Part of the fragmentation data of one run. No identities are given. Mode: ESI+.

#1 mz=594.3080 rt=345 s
[pico 142.9379 intens. 17; pico 274.8791 intens. 2; pico 292.8922 intens. 3; pico 311.1259 intens. 100; pico 312.1274 intens. 13; pico 313.1237 intens. 5; pico 329.1372 intens. 4; pico 443.0720 intens. 2]

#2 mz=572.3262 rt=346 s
[pico 89.0598 intens. 7; pico 120.9556 intens. 65; pico 133.0857 intens. 6; pico 142.9386 intens. 25; pico 147.0769 intens. 4; pico 177.1141 intens. 3; pico 259.2044 intens. 7; pico 289.1449 intens. 82; pico 290.1473 intens. 11; pico 291.1379 intens. 8; pico 307.1573 intens. 4; pico 311.1272 intens. 100; pico 329.1424 intens. 3; pico 349.1793 intens. 4; pico 393.2119 intens. 3; pico 522.8085 intens. 4; pico 569.3179 intens. 5; pico 570.3267 intens. 4]

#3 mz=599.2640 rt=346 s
[pico 89.0586 intens. 2; pico 142.9385 intens. 16; pico 144.9347 intens. 2; pico 177.1121 intens. 2; pico 311.1267 intens. 100; pico 312.1301 intens. 20; pico 313.1225 intens. 10; pico 329.1352 intens. 4; pico 599.2611 intens. 6]

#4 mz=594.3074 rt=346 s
[pico 133.0864 intens. 2; pico 142.9377 intens. 18; pico 259.2061 intens. 2; pico 311.1262 intens. 100; pico 312.1298 intens. 12; pico 313.1260 intens. 4; pico 329.1340 intens. 3]

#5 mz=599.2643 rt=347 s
[pico 89.0592 intens. 5; pico 133.0846 intens. 6; pico 142.9377 intens. 19; pico 144.9370 intens. 3; pico 147.0798 intens. 2; pico 177.1105 intens. 3; pico 259.2050 intens. 7; pico 311.1257 intens. 100; pico 312.1289 intens. 15; pico 313.1246 intens. 10; pico 329.1372 intens. 4; pico 569.3161 intens. 2; pico 599.2650 intens. 11]

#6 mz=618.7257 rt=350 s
[pico 269.9364 intens. 6; pico 287.9494 intens. 4; pico 289.9455 intens. 7; pico 291.9377 intens. 4; pico 311.1265 intens. 6; pico 331.9561 intens. 10; pico 351.9613 intens. 9; pico 373.9643 intens. 4; pico 393.9701 intens. 20; pico 413.9768 intens. 16; pico 415.9723 intens. 16; pico 455.9896 intens. 18; pico 457.9819 intens. 6; pico 475.9951 intens. 25; pico 477.9898 intens. 42; pico 540.0060 intens. 100; pico 541.0087 intens. 11; pico 558.0170 intens. 33]

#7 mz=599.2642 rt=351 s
[pico 133.0875 intens. 2; pico 142.9387 intens. 19; pico 144.9373 intens. 3; pico 311.1258 intens. 100; pico 312.1282 intens. 15; pico 313.1245 intens. 10; pico 329.1388 intens. 4; pico 599.2616 intens. 7]

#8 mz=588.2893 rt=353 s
[pico 89.0598 intens. 7; pico 120.9559 intens. 52; pico 133.0868 intens. 9; pico 136.9207 intens. 11; pico 154.9317 intens. 9; pico 172.9393 intens. 10; pico 177.1168 intens. 7; pico 289.1438 intens. 100; pico 290.1476 intens. 19; pico 307.1520 intens. 8; pico 311.1287 intens. 7; pico 323.1200 intens. 20; pico 324.1275 intens. 7; pico 341.1261 intens. 10; pico 525.2926 intens. 6; pico 544.3228 intens. 32; pico 544.8227 intens. 9; pico 558.0184 intens. 11]

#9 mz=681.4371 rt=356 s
[pico 293.2192 intens. 6; pico 357.2794 intens. 2; pico 413.2664 intens. 13; pico 414.2711 intens. 5; pico 415.2819 intens. 100; pico 416.2862 intens. 30; pico 417.2892 intens. 4; pico 433.2938 intens. 12; pico 434.2944 intens. 3; pico 632.3715 intens. 5; pico 632.8768 intens. 3]

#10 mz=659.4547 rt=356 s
[pico 163.1473 intens. 4; pico 195.1376 intens. 5; pico 215.1787 intens. 6; pico 221.1544 intens. 4; pico 243.2103 intens. 5; pico 247.1677 intens. 5; pico 261.1864 intens. 4; pico 275.2001 intens. 4; pico 311.1243 intens. 5; pico 321.2581 intens. 4; pico 337.2539 intens. 7; pico 339.2689 intens. 7; pico 355.2620 intens. 12; pico 357.2787 intens. 100; pico 358.2821 intens. 32; pico 373.2734 intens. 5; pico 610.3581 intens. 7; pico 610.8632 intens. 5]

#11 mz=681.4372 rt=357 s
[pico 89.0595 intens. 2; pico 133.0848 intens. 2; pico 293.2187 intens. 3; pico 357.2797 intens. 4; pico 413.2635 intens. 12; pico 414.2715 intens. 3; pico 415.2815 intens. 100; pico 416.2852 intens. 27; pico 417.2875 intens. 3; pico 433.2931 intens. 11; pico 434.2968 intens. 4; pico 632.3739 intens. 7; pico 632.8812 intens. 6; pico 633.3802 intens. 2]

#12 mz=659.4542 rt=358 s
[pico 195.1380 intens. 6; pico 215.1784 intens. 6; pico 221.1544 intens. 4; pico 235.1687 intens. 4; pico 243.2119 intens. 5; pico 247.1657 intens. 3; pico 254.2133 intens. 4; pico 311.1260 intens. 6; pico 321.2591 intens. 4; pico 339.2672 intens. 10; pico 355.2615 intens. 10; pico 357.2791 intens. 100; pico 358.2825 intens. 28; pico 373.2712 intens. 3; pico 581.3656 intens. 5; pico 610.3591 intens. 7; pico 639.3446 intens. 3; pico 640.3551 intens. 3]

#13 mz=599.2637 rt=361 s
[pico 89.0598 intens. 2; pico 133.0847 intens. 3; pico 142.9385 intens. 18; pico 177.1113 intens. 2; pico 311.1262 intens. 100; pico 312.1298 intens. 19; pico 313.1239 intens. 14; pico 314.1269 intens. 3; pico 329.1361 intens. 4; pico 596.3476 intens. 2; pico 599.2574 intens. 6]

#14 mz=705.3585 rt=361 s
[pico 142.9367 intens. 4; pico 311.1269 intens. 47; pico 312.1281 intens. 10; pico 383.3287 intens. 5; pico 447.0418 intens. 5; pico 465.0549 intens. 3; pico 563.3568 intens. 5; pico 625.3948 intens. 26; pico 626.3992 intens. 12; pico 654.3871 intens. 4; pico 655.3874 intens. 4; pico 685.3871 intens. 4; pico 687.3340 intens. 5; pico 689.3572 intens. 10; pico 690.3566 intens. 7; pico 702.4720 intens. 5; pico 703.4949 intens. 5; pico 705.3591 intens. 100]

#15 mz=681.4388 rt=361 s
[pico 121.0655 intens. 5; pico 124.9987 intens. 12; pico 169.0265 intens. 6; pico 177.1122 intens. 3; pico 233.1882 intens. 6; pico 257.0861 intens. 4; pico 277.2197 intens. 6; pico 311.1283 intens. 6; pico 413.2673 intens. 15; pico 414.2721 intens. 4; pico 415.2805 intens. 100; pico 416.2874 intens. 40; pico 417.2846 intens. 5; pico 433.2932 intens. 20; pico 434.2928 intens. 5; pico 571.2510 intens. 3; pico 632.3712 intens. 4; pico 632.8950 intens. 3]

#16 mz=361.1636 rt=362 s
[pico 70.9945 intens. 4; pico 91.0538 intens. 3; pico 98.0056 intens. 44; pico 100.0026 intens. 2; pico 117.0692 intens. 5; pico 120.0802 intens. 4; pico 129.0698 intens. 2; pico 138.0356 intens. 2; pico 140.0524 intens. 100; pico 141.0553 intens. 11; pico 142.0489 intens. 5; pico 169.0773 intens. 3; pico 171.0948 intens. 16; pico 197.0739 intens. 33; pico 198.0758 intens. 4; pico 250.1585 intens. 19; pico 251.1617 intens. 5; pico 268.1473 intens. 7]

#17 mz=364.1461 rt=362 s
[pico 91.0574 intens. 3; pico 98.0058 intens. 42; pico 99.0102 intens. 4; pico 99.9983 intens. 4; pico 117.0708 intens. 6; pico 136.9206 intens. 4; pico 140.0528 intens. 100; pico 141.0548 intens. 22; pico 142.0490 intens. 9; pico 171.0954 intens. 14; pico 197.0742 intens. 27; pico 198.0771 intens. 9; pico 199.0701 intens. 6; pico 250.1577 intens. 16; pico 251.1628 intens. 8; pico 268.1490 intens. 5; pico 269.1541 intens. 3; pico 362.2381 intens. 4]

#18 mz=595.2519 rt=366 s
[pico 89.0592 intens. 4; pico 121.0643 intens. 4; pico 133.0851 intens. 11; pico 142.9377 intens. 14; pico 165.0910 intens. 5; pico 177.1121 intens. 3; pico 205.1582 intens. 3; pico 209.1157 intens. 3; pico 233.1906 intens. 6; pico 249.1849 intens. 5; pico 277.2176 intens. 6; pico 311.1254 intens. 76; pico 312.1287 intens. 10; pico 313.1269 intens. 3; pico 329.1395 intens. 3; pico 475.3057 intens. 4; pico 515.2944 intens. 4; pico 595.2526 intens. 100]

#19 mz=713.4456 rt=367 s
[pico 133.0856 intens. 1; pico 713.4449 intens. 100]

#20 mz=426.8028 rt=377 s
[pico 90.0548 intens. 41; pico 223.1375 intens. 15; pico 241.1471 intens. 19; pico 259.1587 intens. 16; pico 261.1758 intens. 8; pico 266.1781 intens. 58; pico 272.2202 intens. 11; pico 284.1895 intens. 100; pico 285.1920 intens. 16; pico 302.2001 intens. 89; pico 303.2027 intens. 13; pico 310.1683 intens. 78; pico 311.1717 intens. 11; pico 320.2087 intens. 13; pico 328.1789 intens. 97; pico 329.1837 intens. 16; pico 346.1889 intens. 24; pico 399.2164 intens. 11]

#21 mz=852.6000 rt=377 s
[pico 310.1691 intens. 12; pico 311.1261 intens. 32; pico 312.1284 intens. 4; pico 316.1859 intens. 79; pico 328.1798 intens. 19; pico 329.1831 intens. 4; pico 346.1898 intens. 5; pico 399.2162 intens. 8; pico 537.3947 intens. 7; pico 581.3837 intens. 100; pico 582.3873 intens. 36; pico 583.3898 intens. 7; pico 599.3960 intens. 5; pico 752.5156 intens. 12; pico 753.5204 intens. 7; pico 757.4712 intens. 59; pico 758.4740 intens. 25; pico 759.4765 intens. 4]

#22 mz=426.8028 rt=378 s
[pico 90.0553 intens. 42; pico 223.1350 intens. 13; pico 241.1458 intens. 17; pico 259.1583 intens. 17; pico 266.1781 intens. 51; pico 267.1824 intens. 12; pico 272.2227 intens. 13; pico 284.1896 intens. 90; pico 285.1938 intens. 16; pico 302.2006 intens. 72; pico 303.2025 intens. 9; pico 310.1683 intens. 73; pico 311.1709 intens. 10; pico 320.2105 intens. 15; pico 328.1798 intens. 100; pico 329.1820 intens. 16; pico 346.1888 intens. 18; pico 399.2192 intens. 12]

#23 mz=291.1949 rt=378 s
[pico 71.9519 intens. 8; pico 81.9961 intens. 8; pico 112.0364 intens. 16; pico 127.9985 intens. 13; pico 146.0131 intens. 11; pico 182.0408 intens. 7; pico 217.0472 intens. 8; pico 223.1347 intens. 21; pico 235.0575 intens. 11; pico 241.1476 intens. 43; pico 243.1663 intens. 9; pico 254.2095 intens. 8; pico 259.1592 intens. 18; pico 261.1707 intens. 11; pico 266.1783 intens. 61; pico 267.1801 intens. 14; pico 284.1893 intens. 100; pico 285.1926 intens. 15]

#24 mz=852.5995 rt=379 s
[pico 310.1695 intens. 11; pico 311.1261 intens. 35; pico 312.1297 intens. 5; pico 316.1860 intens. 100; pico 328.1804 intens. 17; pico 329.1833 intens. 3; pico 346.1911 intens. 5; pico 399.2173 intens. 8; pico 537.3929 intens. 5; pico 581.3840 intens. 85; pico 582.3863 intens. 28; pico 583.3901 intens. 6; pico 599.3969 intens. 5; pico 752.5156 intens. 11; pico 753.5163 intens. 5; pico 757.4719 intens. 57; pico 758.4743 intens. 24; pico 759.4748 intens. 5]

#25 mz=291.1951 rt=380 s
[pico 72.9600 intens. 7; pico 95.0856 intens. 11; pico 109.9916 intens. 8; pico 112.0381 intens. 8; pico 128.0015 intens. 16; pico 142.9905 intens. 19; pico 223.1363 intens. 19; pico 225.1500 intens. 8; pico 239.1319 intens. 7; pico 241.1464 intens. 30; pico 243.1649 intens. 8; pico 259.1564 intens. 40; pico 261.1760 intens. 7; pico 266.1801 intens. 62; pico 267.1784 intens. 10; pico 277.1684 intens. 9; pico 284.1904 intens. 100; pico 285.1971 intens. 16]

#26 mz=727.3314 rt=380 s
[pico 133.0861 intens. 1; pico 177.1133 intens. 1; pico 233.1906 intens. 1; pico 277.2151 intens. 1; pico 313.2736 intens. 6; pico 454.2919 intens. 1; pico 607.3727 intens. 1; pico 625.3904 intens. 2; pico 626.3948 intens. 3; pico 627.3995 intens. 4; pico 628.4024 intens. 1; pico 647.4332 intens. 1; pico 727.3303 intens. 100]

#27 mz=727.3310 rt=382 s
[pico 89.0593 intens. 1; pico 133.0844 intens. 1; pico 177.1147 intens. 1; pico 277.2150 intens. 2; pico 282.2799 intens. 1; pico 313.2744 intens. 14; pico 314.2778 intens. 3; pico 393.2426 intens. 1; pico 436.2838 intens. 3; pico 454.2939 intens. 5; pico 455.2938 intens. 2; pico 625.3912 intens. 2; pico 626.4005 intens. 2; pico 627.4012 intens. 2; pico 628.3996 intens. 1; pico 676.3970 intens. 2; pico 676.8998 intens. 1; pico 727.3312 intens. 100]

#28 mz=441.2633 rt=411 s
[pico 89.0606 intens. 21; pico 121.0640 intens. 72; pico 121.1030 intens. 13; pico 133.0838 intens. 23; pico 149.0974 intens. 12; pico 165.0908 intens. 43; pico 166.0948 intens. 10; pico 189.1671 intens. 14; pico 203.1756 intens. 12; pico 209.1176 intens. 9; pico 227.1217 intens. 9; pico 233.1894 intens. 40; pico 277.2112 intens. 16; pico 315.1829 intens. 30; pico 427.3191 intens. 12; pico 438.2551 intens. 29; pico 438.7560 intens. 26; pico 441.2650 intens. 100]

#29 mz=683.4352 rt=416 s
[pico 680.3561 intens. 1; pico 683.4349 intens. 100]

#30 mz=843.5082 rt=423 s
[pico 87.0452 intens. 2; pico 133.0852 intens. 1; pico 233.1898 intens. 1; pico 234.1934 intens. 1; pico 277.2165 intens. 1; pico 278.2173 intens. 1; pico 839.5555 intens. 1; pico 840.5583 intens. 2; pico 841.5637 intens. 1; pico 843.5079 intens. 100]

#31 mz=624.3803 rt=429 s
[pico 393.9699 intens. 3; pico 455.9860 intens. 2; pico 475.9928 intens. 2; pico 477.9891 intens. 4; pico 540.0065 intens. 10; pico 558.0176 intens. 3; pico 622.0290 intens. 100; pico 624.3804 intens. 65]

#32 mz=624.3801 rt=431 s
[pico 455.9867 intens. 2; pico 475.9943 intens. 3; pico 477.9884 intens. 4; pico 540.0072 intens. 12; pico 558.0180 intens. 4; pico 622.0296 intens. 100; pico 624.3806 intens. 37]

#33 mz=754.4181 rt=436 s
[pico 86.0057 intens. 1; pico 130.0286 intens. 1; pico 133.0880 intens. 1; pico 174.0621 intens. 1; pico 177.1097 intens. 1; pico 218.0855 intens. 1; pico 220.0896 intens. 1; pico 233.1895 intens. 2; pico 234.1941 intens. 1; pico 277.2151 intens. 2; pico 278.2189 intens. 1; pico 321.2469 intens. 1; pico 343.2204 intens. 1; pico 695.4387 intens. 1; pico 696.4355 intens. 1; pico 751.4685 intens. 2; pico 752.5108 intens. 1; pico 754.4176 intens. 100]

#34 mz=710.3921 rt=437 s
[pico 86.0075 intens. 1; pico 133.0866 intens. 1; pico 165.0910 intens. 1; pico 174.0552 intens. 1; pico 176.0585 intens. 1; pico 218.0833 intens. 1; pico 233.1916 intens. 1; pico 234.1955 intens. 1; pico 277.2138 intens. 1; pico 278.2178 intens. 1; pico 651.4080 intens. 1; pico 652.4250 intens. 1; pico 707.4383 intens. 1; pico 708.4411 intens. 1; pico 710.3922 intens. 100]

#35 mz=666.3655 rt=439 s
[pico 130.0311 intens. 1; pico 165.0913 intens. 1; pico 174.0588 intens. 1; pico 233.1897 intens. 1; pico 234.1919 intens. 1; pico 277.2198 intens. 1; pico 607.3868 intens. 2; pico 608.3962 intens. 1; pico 666.3650 intens. 100]

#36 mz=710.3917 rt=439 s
[pico 88.0010 intens. 1; pico 130.0319 intens. 1; pico 132.0255 intens. 1; pico 165.0897 intens. 1; pico 177.1118 intens. 1; pico 233.1891 intens. 2; pico 277.2147 intens. 1; pico 651.4194 intens. 1; pico 707.4321 intens. 1; pico 708.4459 intens. 2; pico 710.3916 intens. 100]

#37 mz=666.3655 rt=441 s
[pico 89.0595 intens. 1; pico 121.0646 intens. 1; pico 132.0275 intens. 1; pico 133.0880 intens. 1; pico 233.1934 intens. 2; pico 277.2172 intens. 1; pico 607.3757 intens. 1; pico 608.3843 intens. 1; pico 663.4186 intens. 1; pico 663.4636 intens. 2; pico 664.4104 intens. 2; pico 664.4646 intens. 2; pico 666.3643 intens. 100]

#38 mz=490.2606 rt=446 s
[pico 111.0436 intens. 1; pico 115.0728 intens. 1; pico 121.0629 intens. 1; pico 233.1877 intens. 1; pico 317.2078 intens. 1; pico 319.1526 intens. 1; pico 359.2023 intens. 1; pico 378.1388 intens. 2; pico 431.2757 intens. 6; pico 432.2751 intens. 2; pico 487.3636 intens. 2; pico 488.3654 intens. 1; pico 490.2591 intens. 100]

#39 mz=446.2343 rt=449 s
[pico 127.0368 intens. 2; pico 334.1057 intens. 2; pico 387.2464 intens. 3; pico 443.3316 intens. 7; pico 444.3385 intens. 3; pico 446.2322 intens. 100]

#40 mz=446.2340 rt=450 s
[pico 80.9475 intens. 4; pico 165.0925 intens. 4; pico 443.3354 intens. 9; pico 444.3475 intens. 8; pico 446.2345 intens. 100]

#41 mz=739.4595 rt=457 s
[pico 736.5018 intens. 2; pico 739.4597 intens. 100]

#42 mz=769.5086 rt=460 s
[pico 766.5546 intens. 1; pico 769.5067 intens. 100]

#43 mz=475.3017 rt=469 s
[pico 80.9497 intens. 2; pico 138.0621 intens. 1; pico 197.0763 intens. 1; pico 251.0461 intens. 6; pico 252.0499 intens. 2; pico 307.1081 intens. 14; pico 308.1119 intens. 2; pico 363.1701 intens. 10; pico 364.1744 intens. 3; pico 387.2572 intens. 1; pico 475.3026 intens. 100]

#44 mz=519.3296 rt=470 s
[pico 519.2644 intens. 11; pico 519.3306 intens. 100]

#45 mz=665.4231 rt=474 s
[pico 89.0572 intens. 1; pico 129.0915 intens. 3; pico 165.0899 intens. 1; pico 277.2177 intens. 1; pico 416.2335 intens. 1; pico 662.4739 intens. 1; pico 665.4240 intens. 100]

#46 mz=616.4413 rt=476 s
[pico 129.0902 intens. 100; pico 130.0949 intens. 5; pico 147.0793 intens. 3; pico 233.1920 intens. 8; pico 277.2153 intens. 8; pico 287.9440 intens. 5; pico 291.9390 intens. 3; pico 393.9746 intens. 6; pico 413.9775 intens. 4; pico 415.9722 intens. 8; pico 455.9864 intens. 9; pico 457.9829 intens. 5; pico 475.9931 intens. 8; pico 477.9909 intens. 9; pico 540.0090 intens. 23; pico 558.0181 intens. 13; pico 613.3732 intens. 4; pico 616.4390 intens. 12]

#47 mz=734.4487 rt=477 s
[pico 89.0592 intens. 3; pico 133.0855 intens. 4; pico 690.9281 intens. 3; pico 731.4959 intens. 2; pico 731.9532 intens. 2; pico 734.4500 intens. 100]

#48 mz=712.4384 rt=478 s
[pico 89.0595 intens. 4; pico 133.0873 intens. 2; pico 177.1100 intens. 2; pico 239.1042 intens. 3; pico 261.0355 intens. 2; pico 305.1567 intens. 1; pico 375.2324 intens. 2; pico 666.6450 intens. 3; pico 667.6365 intens. 2; pico 668.9099 intens. 2; pico 669.4049 intens. 1; pico 700.4271 intens. 2; pico 709.4517 intens. 20; pico 710.4520 intens. 8; pico 712.4372 intens. 100]

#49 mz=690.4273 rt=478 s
[pico 89.0569 intens. 1; pico 133.0858 intens. 3; pico 177.1119 intens. 3; pico 393.2116 intens. 1; pico 687.4617 intens. 1; pico 688.4199 intens. 1; pico 690.4250 intens. 100]

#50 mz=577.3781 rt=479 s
[pico 89.0617 intens. 1; pico 129.0914 intens. 1; pico 133.0860 intens. 1; pico 149.1350 intens. 1; pico 239.1303 intens. 1; pico 277.2166 intens. 1; pico 343.1720 intens. 1; pico 519.2818 intens. 1; pico 577.3777 intens. 100]

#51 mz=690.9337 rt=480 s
[pico 128.9523 intens. 2; pico 277.2220 intens. 3; pico 646.9064 intens. 5; pico 690.9315 intens. 100]

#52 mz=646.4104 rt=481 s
[pico 89.0599 intens. 3; pico 128.9546 intens. 1; pico 129.0926 intens. 1; pico 133.0870 intens. 2; pico 155.0728 intens. 1; pico 177.1147 intens. 1; pico 277.2166 intens. 1; pico 523.3045 intens. 1; pico 643.4020 intens. 2; pico 646.4122 intens. 100]

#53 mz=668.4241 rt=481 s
[pico 89.0614 intens. 5; pico 133.0891 intens. 3; pico 177.1212 intens. 2; pico 277.2203 intens. 2; pico 624.8991 intens. 2; pico 665.4357 intens. 14; pico 666.4437 intens. 9; pico 668.4231 intens. 100]

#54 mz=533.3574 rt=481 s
[pico 119.0872 intens. 1; pico 164.0111 intens. 1; pico 167.0708 intens. 1; pico 195.1060 intens. 1; pico 211.0974 intens. 1; pico 233.1934 intens. 1; pico 421.2278 intens. 1; pico 533.3555 intens. 100]

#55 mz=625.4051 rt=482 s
[pico 393.9782 intens. 4; pico 455.9972 intens. 3; pico 476.0013 intens. 2; pico 477.9971 intens. 5; pico 540.0171 intens. 12; pico 541.0202 intens. 3; pico 558.0291 intens. 4; pico 622.0413 intens. 100; pico 622.4120 intens. 2; pico 623.0459 intens. 27; pico 625.4028 intens. 11]

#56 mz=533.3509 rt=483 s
[pico 119.0854 intens. 2; pico 128.9572 intens. 1; pico 133.0869 intens. 1; pico 164.0109 intens. 2; pico 195.0970 intens. 1; pico 282.2826 intens. 1; pico 283.1500 intens. 1; pico 421.2224 intens. 2; pico 533.3506 intens. 100]

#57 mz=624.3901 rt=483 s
[pico 393.9735 intens. 2; pico 476.0009 intens. 2; pico 477.9941 intens. 5; pico 540.0115 intens. 11; pico 558.0206 intens. 4; pico 622.0346 intens. 100; pico 624.3906 intens. 8]

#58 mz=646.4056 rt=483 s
[pico 239.1093 intens. 2; pico 519.2703 intens. 2; pico 644.0162 intens. 2; pico 646.4028 intens. 100]

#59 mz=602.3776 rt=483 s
[pico 89.0579 intens. 1; pico 128.9533 intens. 2; pico 131.0719 intens. 1; pico 133.0852 intens. 2; pico 171.0651 intens. 1; pico 177.1142 intens. 1; pico 213.0938 intens. 1; pico 599.3745 intens. 2; pico 602.3776 intens. 100]

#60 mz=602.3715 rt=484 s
[pico 89.0594 intens. 5; pico 133.0835 intens. 3; pico 144.0769 intens. 2; pico 191.1432 intens. 1; pico 239.1052 intens. 2; pico 277.2212 intens. 2; pico 599.3583 intens. 1; pico 599.4224 intens. 1; pico 600.3808 intens. 2; pico 602.3718 intens. 100]

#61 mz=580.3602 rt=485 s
[pico 133.0854 intens. 1; pico 577.3702 intens. 31; pico 578.3762 intens. 18; pico 580.3593 intens. 100]

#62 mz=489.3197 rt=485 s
[pico 255.1205 intens. 1; pico 377.2007 intens. 2; pico 486.3500 intens. 2; pico 487.3623 intens. 1; pico 489.3178 intens. 100]

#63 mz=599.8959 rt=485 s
[pico 89.0610 intens. 100; pico 133.0836 intens. 91]

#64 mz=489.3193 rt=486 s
[pico 128.9548 intens. 1; pico 319.1142 intens. 1; pico 377.1934 intens. 2; pico 489.3195 intens. 100]

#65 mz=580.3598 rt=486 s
[pico 133.0862 intens. 2; pico 239.1029 intens. 2; pico 577.3719 intens. 22; pico 578.3688 intens. 7; pico 580.3577 intens. 100]

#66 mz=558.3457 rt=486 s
[pico 89.0602 intens. 3; pico 133.0843 intens. 2; pico 155.0702 intens. 2; pico 171.0647 intens. 2; pico 213.0907 intens. 2; pico 555.3377 intens. 2; pico 558.3464 intens. 100]

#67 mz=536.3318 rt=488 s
[pico 128.9503 intens. 6; pico 133.0868 intens. 7; pico 282.2730 intens. 7; pico 533.2553 intens. 10; pico 533.3431 intens. 75; pico 534.3400 intens. 24; pico 536.3300 intens. 100]

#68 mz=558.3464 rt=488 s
[pico 128.9534 intens. 3; pico 133.0826 intens. 5; pico 558.3440 intens. 100]

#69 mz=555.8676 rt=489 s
[pico 163.0937 intens. 100; pico 554.3441 intens. 87]

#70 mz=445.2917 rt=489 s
[pico 443.3413 intens. 18; pico 445.2898 intens. 100]

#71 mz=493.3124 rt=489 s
[pico 490.3206 intens. 11; pico 491.3264 intens. 5; pico 493.3141 intens. 100]

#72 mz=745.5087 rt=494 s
[pico 133.0836 intens. 3; pico 184.0733 intens. 3; pico 310.2774 intens. 2; pico 311.2824 intens. 2; pico 414.2953 intens. 2; pico 745.5082 intens. 100]

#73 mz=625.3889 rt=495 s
[pico 393.9691 intens. 3; pico 455.9874 intens. 2; pico 475.9957 intens. 2; pico 477.9892 intens. 5; pico 540.0069 intens. 12; pico 541.0101 intens. 2; pico 558.0195 intens. 4; pico 622.0291 intens. 100; pico 623.0322 intens. 26; pico 625.3941 intens. 6]

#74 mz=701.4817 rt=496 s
[pico 117.0925 intens. 1; pico 146.0943 intens. 1; pico 162.0771 intens. 1; pico 184.0719 intens. 1; pico 261.0370 intens. 1; pico 309.2826 intens. 1; pico 310.2829 intens. 2; pico 311.2858 intens. 1; pico 701.4810 intens. 100]

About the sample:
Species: Homo sapiens
Acquired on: maXis
Preparation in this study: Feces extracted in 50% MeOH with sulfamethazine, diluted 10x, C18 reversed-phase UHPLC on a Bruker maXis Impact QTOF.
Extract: 50% methanol
Clinical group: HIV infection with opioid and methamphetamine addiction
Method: C18 RP-UHPLC, Bruker maXis Impact
Treatment: with buffer
Material: feces
Data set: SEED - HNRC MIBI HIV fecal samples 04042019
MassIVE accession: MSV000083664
